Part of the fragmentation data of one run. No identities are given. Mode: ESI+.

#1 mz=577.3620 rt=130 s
ms2 = [(88.1123,3),(119.0856,36),(120.0889,13),(133.0639,7),(263.1271,9),(264.1309,7),(379.0981,3),(397.2004,6),(398.2037,11),(412.1827,5),(491.2249,3),(508.3748,23),(531.2732,7),(532.2766,100)]

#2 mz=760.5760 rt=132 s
ms2 = [(89.0604,1),(133.0853,3),(177.1116,2),(221.1378,1),(309.1904,1),(459.2794,1),(503.3065,4),(547.3320,13),(716.5524,21),(743.5570,1),(760.5790,100)]

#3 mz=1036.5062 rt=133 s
ms2 = [(119.0856,4),(397.2018,6),(411.1800,3),(531.2742,100),(546.3524,5),(547.2675,2),(547.3411,15),(548.3006,47),(548.3580,5),(760.5764,60),(1036.5092,43)]

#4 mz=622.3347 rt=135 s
ms2 = [(477.2300,4),(503.2493,11),(506.2939,5),(562.3246,28),(569.2274,100),(622.3365,69)]

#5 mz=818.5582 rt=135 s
ms2 = [(104.1068,1),(216.9775,1),(447.2158,1),(465.2271,1),(477.2296,2),(503.2434,3),(506.2894,3),(506.3298,1),(524.3708,1),(562.3200,6),(569.2272,11),(622.3384,21),(759.4847,1),(818.5563,100)]

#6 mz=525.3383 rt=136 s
ms2 = [(124.9994,4),(184.0732,100),(185.0763,32),(355.2815,4),(507.3632,9)]

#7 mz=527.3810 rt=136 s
ms2 = [(124.9997,6),(184.0730,100),(185.0761,35),(186.0772,10),(507.3595,5),(509.3680,2),(525.3732,31),(527.3770,48)]

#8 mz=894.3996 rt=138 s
ms2 = [(459.2850,2),(521.1395,3),(558.1647,3),(594.1686,5),(616.1775,5),(617.1812,54),(626.1619,1),(638.1595,6),(656.1710,68),(672.5250,12),(677.2382,2),(677.4786,64),(894.4005,100)]

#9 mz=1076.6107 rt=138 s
ms2 = [(487.2789,7),(546.3527,60),(1047.7279,2),(1069.7161,100),(1076.6199,12)]

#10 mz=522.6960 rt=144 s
ms2 = [(86.0973,3),(104.1063,13),(124.9976,6),(184.0721,100),(185.0750,3),(258.1104,3),(339.2903,4),(504.3421,22),(505.3448,2),(506.0837,2),(506.3569,10)]

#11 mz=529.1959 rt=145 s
ms2 = [(124.9996,5),(184.0731,63),(185.0758,27),(186.0768,22),(342.3106,3),(343.3104,5),(449.2911,2),(470.3076,3),(508.3663,30),(526.3754,100)]

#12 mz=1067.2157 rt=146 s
ms2 = [(104.1063,1),(471.3034,1),(524.3685,1),(530.3781,2),(538.3862,1),(562.3185,1),(805.0270,1),(805.5284,2),(806.0275,1),(982.5816,1),(1047.7321,2),(1048.7345,2),(1063.7803,1),(1067.2113,100)]

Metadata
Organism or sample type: Mus musculus
Treatment: maternal Mediterranean diet plus BPA
Time: 10 months
Material: plasma
Data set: Metabolomics Workbench ST000670 - GNPS - Exposure to high fat diets and bisphenol
Keywords: Metabolomics Workbench, ST000670, MS analysis
MassIVE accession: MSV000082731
